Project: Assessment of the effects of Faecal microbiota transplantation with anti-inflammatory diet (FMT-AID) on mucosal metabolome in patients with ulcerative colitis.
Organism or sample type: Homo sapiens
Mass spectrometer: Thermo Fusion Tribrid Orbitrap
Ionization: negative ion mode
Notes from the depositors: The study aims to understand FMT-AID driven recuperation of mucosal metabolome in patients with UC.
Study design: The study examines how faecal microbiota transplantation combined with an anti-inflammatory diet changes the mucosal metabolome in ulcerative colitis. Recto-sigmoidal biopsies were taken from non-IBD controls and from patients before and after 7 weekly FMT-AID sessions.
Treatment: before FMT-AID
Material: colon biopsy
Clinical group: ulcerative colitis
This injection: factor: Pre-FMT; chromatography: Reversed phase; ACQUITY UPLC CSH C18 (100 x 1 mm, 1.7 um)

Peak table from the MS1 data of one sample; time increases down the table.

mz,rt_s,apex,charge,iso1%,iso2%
344.219,372,1.6e4,-,-,-
251.104,372,1.5e4,-,-,-
288.052,372,1.1e4,-,-,-
458.078,372,1.1e4,-,-,-
116.926,372,9.5e3,-,-,-
112.972,372,9.3e3,-,-,-
162.056,374,4.8e4,-,-,-
500.309,374,4.1e4,1,26,-
411.127,374,3.8e4,-,-,-
342.021,374,2.2e4,-,-,-
169.014,374,2.0e4,-,-,-
787.458,374,1.6e4,-,-,-
364.152,374,1.3e4,-,-,-
413.204,374,1.0e4,-,-,-
196.985,374,9.4e3,-,-,-
369.214,374,9.4e3,-,-,-
299.919,374,9.3e3,-,-,-
135.902,374,6.3e3,-,-,-
274.033,376,1.1e5,1,12,-
413.241,376,3.5e4,-,-,-
178.051,376,2.8e4,-,-,-
242.023,376,1.9e4,-,-,-
445.231,376,1.9e4,-,-,-
289.999,376,1.8e4,-,-,-
89.026,376,1.6e4,-,-,-
269.042,376,1.4e4,-,-,-
627.311,376,7.8e3,-,-,-
147.045,376,7.3e3,-,-,-
143.935,376,6.6e3,-,-,-
127.076,376,6.3e3,-,-,-
263.009,378,5.8e4,-,-,-
763.357,378,4.4e4,2,86,-
284.162,378,2.0e4,-,-,-
201.077,378,1.1e4,-,-,-
456.294,378,8.7e3,-,-,-
155.071,378,7.8e3,-,-,-
564.316,378,7.4e3,-,-,-
221.030,378,6.5e3,-,-,-
263.140,380,4.4e4,-,-,-
233.103,380,3.3e4,-,-,-
315.096,380,2.4e4,-,-,-
381.215,380,1.9e4,-,-,-
424.094,380,1.0e4,-,-,-
183.066,380,9.4e3,-,-,-
227.894,380,8.3e3,-,-,-
152.978,381,3.0e4,-,-,-
470.262,381,1.7e4,-,-,-
320.075,381,1.2e4,-,-,-
557.342,381,1.1e4,-,-,-
203.092,381,1.0e4,-,-,-
443.866,381,1.0e4,-,-,-
673.093,381,9.5e3,-,-,-
237.908,381,8.9e3,-,-,-
163.941,381,7.5e3,-,-,-
206.973,383,4.7e4,-,-,-
173.926,383,3.5e4,-,-,-
228.960,383,2.2e4,-,-,-
544.274,383,1.5e4,-,-,-
602.238,383,1.0e4,-,-,-
300.902,383,1.0e4,-,-,-
167.035,383,8.3e3,-,-,-
263.104,385,7.3e4,1,12,-
580.256,385,5.7e4,1,33,-
166.924,385,1.7e4,-,-,-
193.952,385,1.2e4,-,-,-
91.013,387,4.7e4,-,-,-
316.948,387,4.3e4,-,-,-
191.946,387,2.7e4,-,-,-
757.401,387,9.8e3,-,-,-
176.072,387,8.5e3,-,-,-
169.087,387,8.4e3,-,-,-
348.157,387,7.6e3,-,-,-
232.932,387,7.3e3,-,-,-
162.020,387,6.7e3,-,-,-
100.004,387,6.5e3,-,-,-
177.056,387,5.3e3,-,-,-
178.978,388,7.7e4,-,-,-
164.927,388,4.6e4,-,-,-
601.296,388,3.7e4,-,-,-
146.923,388,3.4e4,-,-,-
129.936,388,2.4e4,-,-,-
318.146,388,2.0e4,-,-,-
251.068,388,1.8e4,-,-,-
497.273,388,1.3e4,-,-,-
406.162,388,1.1e4,-,-,-
286.970,388,8.9e3,-,-,-
902.439,388,7.9e3,-,-,-
403.879,388,7.8e3,-,-,-
576.864,388,7.7e3,-,-,-
325.901,388,6.7e3,-,-,-
102.949,388,6.3e3,-,-,-
180.973,390,1.2e5,-,-,-
218.046,390,2.6e4,-,-,-
194.051,390,1.1e4,-,-,-
259.934,390,1.0e4,-,-,-
345.157,390,9.8e3,-,-,-
208.054,390,9.7e3,-,-,-
380.183,390,8.0e3,-,-,-
116.932,390,7.5e3,-,-,-
442.231,390,6.7e3,-,-,-
157.012,392,5.1e4,-,-,-
90.995,392,3.3e4,-,-,-
446.906,392,2.3e4,-,-,-
242.067,392,1.9e4,-,-,-
215.922,392,1.3e4,-,-,-
343.199,392,1.0e4,-,-,-
502.118,392,8.5e3,-,-,-
142.929,392,7.5e3,-,-,-
210.041,394,9.1e4,1,11,-
129.976,394,8.1e4,-,-,-
304.914,394,5.3e4,-,-,-
211.061,394,3.9e4,-,-,-
330.204,394,2.8e4,-,-,-
438.567,394,1.5e4,-,-,-
240.052,394,1.2e4,-,-,-
171.947,394,8.8e3,-,-,-
320.887,394,8.8e3,-,-,-
472.242,394,8.4e3,-,-,-
140.012,394,6.7e3,-,-,-
262.128,394,6.6e3,-,-,-
231.871,394,5.8e3,-,-,-
898.502,395,4.7e4,1,52,-
421.013,395,4.5e4,-,-,-
243.172,395,3.2e4,-,-,-
300.193,395,2.7e4,-,-,-
438.003,395,2.6e4,-,-,-
606.075,395,2.3e4,-,-,-
166.051,395,2.3e4,-,-,-
148.040,395,1.8e4,-,-,-
316.188,395,1.7e4,-,-,-
286.178,395,1.3e4,-,-,-
272.967,395,1.2e4,-,-,-
330.899,395,8.1e3,-,-,-
324.037,395,7.8e3,-,-,-
200.986,395,7.2e3,-,-,-
237.930,395,7.2e3,-,-,-
156.895,395,6.9e3,-,-,-
180.030,397,5.7e4,-,-,-
91.013,397,5.1e4,-,-,-
245.097,397,1.6e4,-,-,-
504.250,397,1.4e4,-,-,-
211.918,397,1.2e4,-,-,-
150.983,397,8.7e3,-,-,-
90.773,397,8.3e3,-,-,-
91.235,397,7.9e3,-,-,-
327.859,397,7.6e3,-,-,-
223.046,397,6.6e3,-,-,-
537.272,397,5.4e3,-,-,-
661.783,399,3.9e4,2,69,-
627.300,399,1.8e4,-,-,-
431.234,399,1.3e4,-,-,-
261.125,401,3.0e4,-,-,-
172.061,401,8.7e3,-,-,-
224.057,403,7.9e4,-,-,-
818.891,403,7.2e4,2,82,-
402.134,403,4.0e4,-,-,-
387.225,403,2.5e4,-,-,-
604.230,403,1.2e4,-,-,-
176.952,403,1.1e4,-,-,-
306.919,403,8.5e3,-,-,-
489.571,403,7.4e3,-,-,-
198.041,403,7.3e3,-,-,-
256.080,404,2.3e4,-,-,-
450.080,404,1.4e4,-,-,-
204.070,404,1.3e4,-,-,-
399.225,404,1.3e4,-,-,-
417.236,404,1.2e4,-,-,-
177.019,404,7.5e3,-,-,-
158.941,404,7.4e3,-,-,-
162.934,404,6.3e3,-,-,-
90.908,404,5.6e3,-,-,-
262.033,406,1.1e5,1,13,-
279.024,406,8.5e4,1,10,-
677.316,406,4.4e4,1,34,-
376.151,406,3.8e4,-,-,-
332.125,406,3.0e4,-,-,-
253.072,406,2.4e4,-,-,-
456.246,406,2.4e4,-,-,-
324.004,406,2.3e4,-,-,-
330.021,406,2.0e4,-,-,-
293.971,406,2.0e4,-,-,-
369.214,406,1.9e4,-,-,-
306.938,406,1.9e4,-,-,-
362.176,406,1.8e4,-,-,-
112.999,406,1.6e4,-,-,-
327.072,406,1.5e4,-,-,-
437.204,406,1.4e4,-,-,-
89.015,406,1.2e4,-,-,-
118.041,406,1.1e4,-,-,-
252.005,406,1.0e4,-,-,-
112.972,406,8.6e3,-,-,-
486.257,406,8.3e3,-,-,-
396.891,406,8.1e3,-,-,-
406.956,406,6.5e3,-,-,-
218.963,406,6.5e3,-,-,-
378.919,408,5.1e4,-,-,-
90.994,408,4.7e4,-,-,-
149.024,408,3.9e4,-,-,-
683.447,408,2.9e4,1,36,-
338.968,408,2.4e4,-,-,-
218.997,408,1.7e4,-,-,-
342.167,408,1.6e4,-,-,-
514.893,408,1.3e4,-,-,-
233.103,408,1.1e4,-,-,-
452.923,408,9.7e3,-,-,-
148.939,408,9.1e3,-,-,-
289.934,408,8.4e3,-,-,-
105.019,408,8.4e3,-,-,-
368.890,408,7.9e3,-,-,-
576.864,408,7.1e3,-,-,-
95.025,408,6.6e3,-,-,-
137.035,408,6.0e3,-,-,-
437.849,408,5.8e3,-,-,-
176.960,410,1.6e4,-,-,-
205.035,410,1.4e4,-,-,-
385.874,410,1.1e4,-,-,-
391.991,410,9.3e3,-,-,-
195.043,410,9.1e3,-,-,-
442.231,410,8.7e3,-,-,-
326.209,411,2.5e4,-,-,-
316.532,411,1.5e4,-,-,-
219.952,411,1.5e4,-,-,-
743.406,411,1.4e4,-,-,-
342.060,411,1.1e4,-,-,-
246.968,411,9.1e3,-,-,-
127.004,411,6.5e3,-,-,-
163.941,411,5.9e3,-,-,-
434.131,413,1.2e5,1,22,-
91.013,413,4.7e4,-,-,-
413.204,413,3.2e4,-,-,-
518.299,413,1.5e4,-,-,-
327.118,413,1.3e4,-,-,-
416.150,413,1.2e4,-,-,-
194.075,413,1.2e4,-,-,-
543.279,413,1.2e4,-,-,-
463.184,413,1.1e4,-,-,-
381.215,413,1.0e4,-,-,-
401.204,413,9.9e3,-,-,-
221.030,413,8.3e3,-,-,-
174.961,413,7.8e3,-,-,-
150.056,415,6.5e4,-,-,-
333.113,415,2.0e4,-,-,-
215.093,415,1.9e4,-,-,-
385.246,415,1.6e4,-,-,-
343.199,415,1.3e4,-,-,-
620.785,415,1.1e4,-,-,-
300.193,417,4.4e4,-,-,-
196.050,417,1.9e4,-,-,-
194.051,417,1.4e4,-,-,-
406.136,417,1.3e4,-,-,-
339.109,417,1.2e4,-,-,-
203.093,417,1.0e4,-,-,-
324.157,417,9.5e3,-,-,-
156.895,417,6.2e3,-,-,-
276.969,417,6.2e3,-,-,-
357.215,419,3.3e4,-,-,-
344.183,419,3.0e4,-,-,-
336.043,419,2.9e4,2,23,-
433.173,419,2.6e4,-,-,-
250.072,419,2.2e4,-,-,-
324.058,419,2.1e4,-,-,-
330.167,419,1.5e4,-,-,-
633.256,419,1.3e4,-,-,-
300.136,419,9.8e3,-,-,-
229.119,419,8.8e3,-,-,-
280.104,419,8.4e3,-,-,-
316.188,420,1.1e5,1,16,-
89.033,420,1.3e4,-,-,-
661.871,420,1.1e4,-,-,-
384.176,420,9.4e3,-,-,-
500.273,420,7.8e3,-,-,-
112.004,420,7.5e3,-,-,-
174.981,420,6.7e3,-,-,-
145.942,420,6.2e3,-,-,-
143.935,420,5.6e3,-,-,-
337.093,422,1.8e4,-,-,-
173.540,422,9.1e3,-,-,-
115.004,422,6.8e3,-,-,-
358.199,424,7.3e4,1,14,-
784.495,424,4.1e4,1,40,-
90.995,424,3.3e4,-,-,-
377.183,424,1.8e4,-,-,-
356.147,424,1.5e4,-,-,-
147.045,424,8.5e3,-,-,-
320.953,424,6.4e3,-,-,-
153.056,424,5.9e3,-,-,-
547.289,426,5.9e4,1,25,-
503.251,426,3.1e4,-,-,-
258.039,426,2.7e4,-,-,-
177.957,426,1.8e4,-,-,-
476.232,426,1.6e4,-,-,-
363.120,426,1.5e4,-,-,-
630.263,426,1.0e4,-,-,-
380.182,426,9.0e3,-,-,-
324.530,426,8.4e3,-,-,-
113.061,426,7.6e3,-,-,-
326.172,426,7.3e3,-,-,-
615.348,427,5.1e4,-,-,-
544.278,427,4.0e4,1,26,-
309.107,427,2.0e4,-,-,-
398.191,427,1.3e4,-,-,-
305.018,427,1.1e4,-,-,-
320.162,427,8.9e3,-,-,-
258.960,427,7.6e3,-,-,-
90.994,429,4.4e4,-,-,-
334.177,429,3.6e4,-,-,-
401.241,429,2.5e4,-,-,-
350.172,429,1.8e4,-,-,-
233.007,429,1.4e4,-,-,-
517.198,429,1.3e4,-,-,-
369.119,429,1.2e4,-,-,-
376.086,429,9.4e3,-,-,-
270.971,429,9.1e3,-,-,-
90.908,429,6.4e3,-,-,-
174.930,429,5.7e3,-,-,-
791.432,431,1.0e5,1,40,-
586.252,431,4.3e4,-,-,-
421.137,431,4.2e4,-,-,-
265.120,431,1.4e4,-,-,-
159.979,431,5.9e3,-,-,-
438.240,433,3.6e4,-,-,-
281.140,433,2.4e4,-,-,-
392.183,433,2.1e4,-,-,-
731.833,433,2.1e4,2,76,-
514.289,433,2.0e4,-,-,-
470.266,433,1.5e4,-,-,-
509.225,433,1.4e4,-,-,-
200.035,433,1.2e4,-,-,-
299.924,433,9.4e3,-,-,-
396.891,433,6.6e3,-,-,-
221.030,433,5.9e3,-,-,-
659.254,435,1.1e5,1,25,6
373.209,435,5.3e4,-,-,-
243.135,435,2.4e4,-,-,-
692.853,435,2.0e4,-,-,-
401.204,435,1.8e4,-,-,-
257.103,435,1.3e4,-,-,-
360.193,435,1.2e4,-,-,-
681.235,435,1.2e4,-,-,-
735.380,436,9.5e4,2,79,-
586.744,436,4.4e4,2,51,-
504.229,436,2.2e4,-,-,-
112.999,436,2.0e4,-,-,-
193.014,436,1.9e4,-,-,-
364.188,436,1.7e4,-,-,-
89.015,436,1.1e4,-,-,-
194.051,436,9.3e3,-,-,-
203.087,436,7.5e3,-,-,-
95.025,436,6.3e3,-,-,-
199.059,438,5.7e4,-,-,-
495.210,438,5.5e4,-,-,-
559.310,438,5.3e4,-,-,-
536.320,438,3.0e4,-,-,-
528.229,438,2.2e4,-,-,-
293.114,438,2.0e4,-,-,-
486.257,438,2.0e4,-,-,-
310.141,438,2.0e4,-,-,-
216.049,438,1.5e4,-,-,-
238.913,438,1.4e4,-,-,-
261.029,438,1.3e4,-,-,-
116.914,438,8.2e3,-,-,-
194.017,438,7.8e3,-,-,-
173.118,438,7.4e3,-,-,-
137.036,438,6.4e3,-,-,-
328.224,440,7.0e4,-,-,-
746.338,440,4.8e4,1,40,-
91.001,440,4.1e4,-,-,-
502.252,440,2.8e4,-,-,-
598.321,440,2.5e4,-,-,-
186.077,440,2.4e4,-,-,-
718.340,440,1.8e4,-,-,-
429.236,440,1.5e4,-,-,-
167.035,440,1.3e4,-,-,-
194.041,440,9.7e3,-,-,-
85.066,440,9.4e3,-,-,-
576.864,440,7.1e3,-,-,-
745.898,442,7.8e4,2,82,-
701.300,442,7.1e4,1,30,-
528.268,442,5.0e4,-,-,-
230.956,442,4.6e4,-,-,-
225.113,442,3.1e4,-,-,-
145.050,442,2.5e4,-,-,-
615.300,442,1.6e4,-,-,-
371.099,442,1.2e4,-,-,-
242.176,442,1.1e4,-,-,-
271.929,442,1.0e4,-,-,-
175.098,442,9.2e3,-,-,-
194.051,442,8.1e3,-,-,-
448.146,442,8.0e3,-,-,-
142.929,442,7.5e3,-,-,-
516.304,443,2.0e4,-,-,-
280.938,443,1.9e4,-,-,-
277.156,443,1.9e4,-,-,-
659.305,443,1.4e4,-,-,-
89.026,443,1.3e4,-,-,-
444.247,443,1.1e4,-,-,-
221.082,443,8.7e3,-,-,-
418.097,443,7.5e3,-,-,-
127.004,443,6.4e3,-,-,-
391.199,445,8.4e4,-,-,-
